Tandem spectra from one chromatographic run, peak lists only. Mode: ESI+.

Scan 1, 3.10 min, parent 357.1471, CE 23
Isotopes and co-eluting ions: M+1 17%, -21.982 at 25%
Strong:
357.1469
Weak:
67.9586; 83.8687; 340.2802

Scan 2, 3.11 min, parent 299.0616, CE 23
Strong:
202.0658; 225.1267; 295.0625; 299.0619

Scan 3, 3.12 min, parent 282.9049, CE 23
Strong:
64.9833; 96.1089; 133.8668; 242.9133; 252.2684

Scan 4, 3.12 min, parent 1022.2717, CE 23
Strong:
1005.2462
Weak:
127.8907; 193.0487; 304.2302; 368.6688; 404.2011; 429.1206; 572.6922; 623.6671

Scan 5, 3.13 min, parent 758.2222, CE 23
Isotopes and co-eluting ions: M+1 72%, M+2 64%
Strong:
281.0507; 299.0619; 355.0701; 359.0289; 415.0362; 429.0887; 503.1081
Weak:
167.0558; 221.0845; 239.0953

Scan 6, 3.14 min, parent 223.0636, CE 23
Strong:
223.0634
Weak:
99.9095; 118.0189; 167.0734

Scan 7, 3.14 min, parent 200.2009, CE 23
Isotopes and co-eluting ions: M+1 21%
Strong:
200.2008
Weak:
88.0755

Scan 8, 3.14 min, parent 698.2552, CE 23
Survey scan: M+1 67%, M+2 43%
Strong:
80.9479; 196.0812; 202.0889; 221.0850; 225.0427; 239.0945; 279.7298; 295.1037; 356.7764; 369.1226

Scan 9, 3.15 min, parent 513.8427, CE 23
Strong:
80.0786; 112.1071; 130.1379; 148.8512; 158.8884

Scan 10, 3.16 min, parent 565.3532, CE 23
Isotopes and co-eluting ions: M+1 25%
Strong:
147.7722; 185.6397; 190.7003; 300.1378; 400.9910; 407.4803

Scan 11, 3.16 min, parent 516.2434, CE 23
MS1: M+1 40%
Strong:
516.2432
Weak:
77.9700; 89.8642; 102.9434; 182.9256; 199.1570; 263.8481; 410.9029; 444.9749

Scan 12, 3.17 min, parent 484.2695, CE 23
Strong:
66.9894; 75.9612; 255.8503; 298.0563; 369.1127

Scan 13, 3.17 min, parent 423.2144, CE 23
Strong:
423.2132
Weak:
68.0292; 220.8946; 341.9936; 408.3550

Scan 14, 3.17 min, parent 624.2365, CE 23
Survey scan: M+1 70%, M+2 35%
Strong:
105.9752; 270.0804; 393.2892; 461.6873

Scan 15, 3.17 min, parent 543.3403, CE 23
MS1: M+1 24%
Strong:
138.9578; 184.0737; 399.6422

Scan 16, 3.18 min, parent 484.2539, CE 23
Strong:
387.3667; 450.6880; 467.3576

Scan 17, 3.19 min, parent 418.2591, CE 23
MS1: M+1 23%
Strong:
70.9820; 75.9399; 79.9178; 180.8094; 232.7468; 252.9845; 413.8509

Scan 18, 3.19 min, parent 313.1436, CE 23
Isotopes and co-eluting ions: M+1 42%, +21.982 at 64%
Strong:
57.0201; 74.0808; 187.0647

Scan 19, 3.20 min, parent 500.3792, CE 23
Strong:
62.8884; 74.9936; 91.1291; 113.8688; 117.0908; 282.7230; 359.2581; 371.1615; 479.0710; 484.9298

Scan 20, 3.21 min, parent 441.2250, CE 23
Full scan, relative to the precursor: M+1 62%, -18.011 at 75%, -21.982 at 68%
Strong:
441.2249
Weak:
80.9211; 82.1074; 89.9238; 108.0935; 119.0649; 202.0890; 260.1559

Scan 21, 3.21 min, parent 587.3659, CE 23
Strong:
101.1319; 105.0701; 108.9718; 157.1711; 177.1120; 343.2540; 441.7630

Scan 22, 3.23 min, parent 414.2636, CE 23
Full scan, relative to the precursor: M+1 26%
Strong:
106.0844; 223.8022; 300.8040

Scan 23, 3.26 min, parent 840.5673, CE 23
Strong:
133.0860; 177.1123; 221.9569; 279.0251; 390.4797; 393.9464; 464.3005; 540.1840; 793.9481; 840.5675

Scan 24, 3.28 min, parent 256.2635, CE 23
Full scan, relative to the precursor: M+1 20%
Strong:
256.2634

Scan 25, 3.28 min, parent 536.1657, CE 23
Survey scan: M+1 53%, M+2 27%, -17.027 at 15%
Strong:
92.9051; 281.0497; 281.3201; 299.0614; 314.8411; 398.4728; 415.0362; 424.3898; 503.1097
Weak:
367.1847

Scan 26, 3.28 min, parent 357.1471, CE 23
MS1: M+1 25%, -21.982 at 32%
Strong:
357.1472
Weak:
76.8870; 87.9794; 327.8596

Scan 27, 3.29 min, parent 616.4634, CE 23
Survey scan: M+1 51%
Strong:
78.9781; 117.0908; 132.0582; 142.0075; 175.1331; 230.8655; 254.0737; 392.8321; 458.8024

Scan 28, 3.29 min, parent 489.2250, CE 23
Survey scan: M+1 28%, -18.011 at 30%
Strong:
489.2247
Weak:
69.1016; 75.0591; 290.1223; 351.8730

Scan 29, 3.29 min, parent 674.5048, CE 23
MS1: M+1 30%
Strong:
117.0911; 135.8742; 175.1326; 287.7570; 371.9569

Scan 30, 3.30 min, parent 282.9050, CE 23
Strong:
282.2791; 283.0781
Weak:
282.2225; 283.2054; 283.2244; 283.2648; 283.2811

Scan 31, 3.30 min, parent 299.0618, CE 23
Strong:
101.0958; 186.1493; 199.0732; 253.1945; 299.0624

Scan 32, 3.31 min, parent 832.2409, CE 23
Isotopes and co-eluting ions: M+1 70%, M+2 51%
Strong:
299.0625; 355.0698
Weak:
194.8297; 202.0888; 221.0844; 239.0955; 281.0492; 359.0273; 415.0365; 429.0901

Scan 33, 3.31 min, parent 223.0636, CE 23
Strong:
223.0636
Weak:
50.9913; 55.0542; 93.9487; 103.8758; 118.8967; 207.0333

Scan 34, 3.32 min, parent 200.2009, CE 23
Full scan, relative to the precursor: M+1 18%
Strong:
200.2009
Weak:
88.0757

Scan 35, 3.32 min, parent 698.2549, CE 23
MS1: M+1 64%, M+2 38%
Strong:
80.9480; 105.8824; 173.8691; 221.0843; 239.0947; 295.1034; 305.9802; 319.8798; 627.4319; 695.6136

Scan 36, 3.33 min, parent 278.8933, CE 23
Strong:
80.9479; 119.0479; 133.9306; 161.1487; 161.8458; 257.2250; 270.1877

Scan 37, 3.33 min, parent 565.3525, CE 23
Strong:
123.0991; 151.8877; 247.1813; 440.1792; 504.2469; 524.5952

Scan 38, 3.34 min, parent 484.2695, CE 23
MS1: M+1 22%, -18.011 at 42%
Strong:
63.1091; 69.5486; 73.7615; 80.7678; 113.2257; 118.3699; 152.4351; 163.6654; 214.4576; 365.0382

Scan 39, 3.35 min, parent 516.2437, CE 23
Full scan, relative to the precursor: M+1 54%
Strong:
516.2428
Weak:
55.3137; 128.8575; 157.4032; 226.2467; 266.6417

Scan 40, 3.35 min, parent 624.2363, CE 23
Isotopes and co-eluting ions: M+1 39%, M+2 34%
Strong:
72.9928; 103.9834; 135.0245; 221.0854; 287.8038; 295.1024; 392.8816; 414.4468; 441.9369; 560.0054

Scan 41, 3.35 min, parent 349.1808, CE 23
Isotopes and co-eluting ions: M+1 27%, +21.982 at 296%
Strong:
58.0384; 174.1166; 187.9216; 306.3315

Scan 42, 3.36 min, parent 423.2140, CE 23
Strong:
423.2137
Weak:
113.0647; 236.2082; 297.7076

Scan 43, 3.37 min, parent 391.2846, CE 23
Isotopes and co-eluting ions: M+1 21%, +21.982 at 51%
Strong:
128.0443; 202.0889; 202.2483; 223.0348; 223.1485; 284.7682; 345.3366

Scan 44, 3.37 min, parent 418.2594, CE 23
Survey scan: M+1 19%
Strong:
53.5206; 53.8769; 62.5762; 67.6566; 71.6156; 75.5224; 168.3405; 171.3036; 196.9079; 349.5154

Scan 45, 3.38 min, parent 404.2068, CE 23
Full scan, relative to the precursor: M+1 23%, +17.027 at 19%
Strong:
56.5268; 56.8617; 118.9154; 127.4805; 134.0260; 150.7344; 191.6084; 261.6359; 295.6823

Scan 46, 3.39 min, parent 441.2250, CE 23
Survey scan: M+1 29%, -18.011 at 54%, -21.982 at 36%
Strong:
441.2245
Weak:
55.9711; 109.1159

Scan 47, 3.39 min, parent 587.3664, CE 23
Strong:
140.8423; 195.8423; 296.2467; 309.7343; 371.8401

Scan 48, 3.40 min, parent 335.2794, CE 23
Strong:
51.6735; 52.3774; 56.3596; 62.1468; 66.2111; 79.4850; 95.3224; 124.0857; 129.5879; 184.7053

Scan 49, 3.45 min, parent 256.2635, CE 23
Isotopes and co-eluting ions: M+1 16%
Strong:
256.2634
Weak:
202.0655

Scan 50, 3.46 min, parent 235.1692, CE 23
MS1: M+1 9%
Strong:
235.1692
Weak:
56.9136

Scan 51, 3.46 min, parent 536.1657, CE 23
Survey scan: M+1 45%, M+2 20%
Strong:
76.0251; 95.0335; 281.0509; 299.0616; 308.9708; 359.0295; 391.4756; 398.6684; 415.0371; 503.1068

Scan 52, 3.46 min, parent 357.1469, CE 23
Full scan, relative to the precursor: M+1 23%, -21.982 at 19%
Strong:
357.1472
Weak:
65.9211; 92.9899; 126.1063; 212.0849; 242.8158; 302.2334

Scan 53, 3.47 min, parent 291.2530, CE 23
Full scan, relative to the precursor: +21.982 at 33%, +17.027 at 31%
Strong:
94.9950; 143.8680; 202.7695; 276.9862

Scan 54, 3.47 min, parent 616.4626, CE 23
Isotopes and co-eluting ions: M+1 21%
Strong:
97.8673; 148.8478; 166.9957; 221.0698; 367.8267; 434.0140

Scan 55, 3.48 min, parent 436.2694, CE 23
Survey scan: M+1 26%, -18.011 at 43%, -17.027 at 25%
Strong:
50.4802; 52.1088; 58.2729; 61.1907; 82.4585; 111.0264; 163.2328; 170.9021; 179.4287

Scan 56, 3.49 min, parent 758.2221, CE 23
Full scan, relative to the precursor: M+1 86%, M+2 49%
Strong:
281.0511; 299.0618; 355.0698; 359.0287; 415.0363; 429.0886; 503.1075
Weak:
80.9480; 167.0555; 239.0956

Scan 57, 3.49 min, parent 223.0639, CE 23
Strong:
223.0634
Weak:
90.0373; 155.0602; 164.1928

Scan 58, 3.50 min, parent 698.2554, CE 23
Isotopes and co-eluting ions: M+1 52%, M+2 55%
Strong:
80.9477; 115.0684; 221.0850; 222.1774; 239.0953; 260.7189; 295.1035; 369.1218; 692.8695

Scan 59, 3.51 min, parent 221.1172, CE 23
Strong:
221.1171
Weak:
71.0825; 90.9767; 150.0237

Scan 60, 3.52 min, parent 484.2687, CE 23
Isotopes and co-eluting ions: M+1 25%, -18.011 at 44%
Strong:
118.0598; 133.0857; 143.1863; 178.9992; 196.9665; 207.2363; 464.8492

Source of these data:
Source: Homo sapiens
MS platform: Thermo Orbitrap Exploris 240
Preparation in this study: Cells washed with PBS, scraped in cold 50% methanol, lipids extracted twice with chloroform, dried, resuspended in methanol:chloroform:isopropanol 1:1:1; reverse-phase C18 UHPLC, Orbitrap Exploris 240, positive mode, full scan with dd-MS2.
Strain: HFF-hTERT fibroblasts
Material: cultured fibroblast cells
Treatment: mock infection
Time: 48 hours post infection
Run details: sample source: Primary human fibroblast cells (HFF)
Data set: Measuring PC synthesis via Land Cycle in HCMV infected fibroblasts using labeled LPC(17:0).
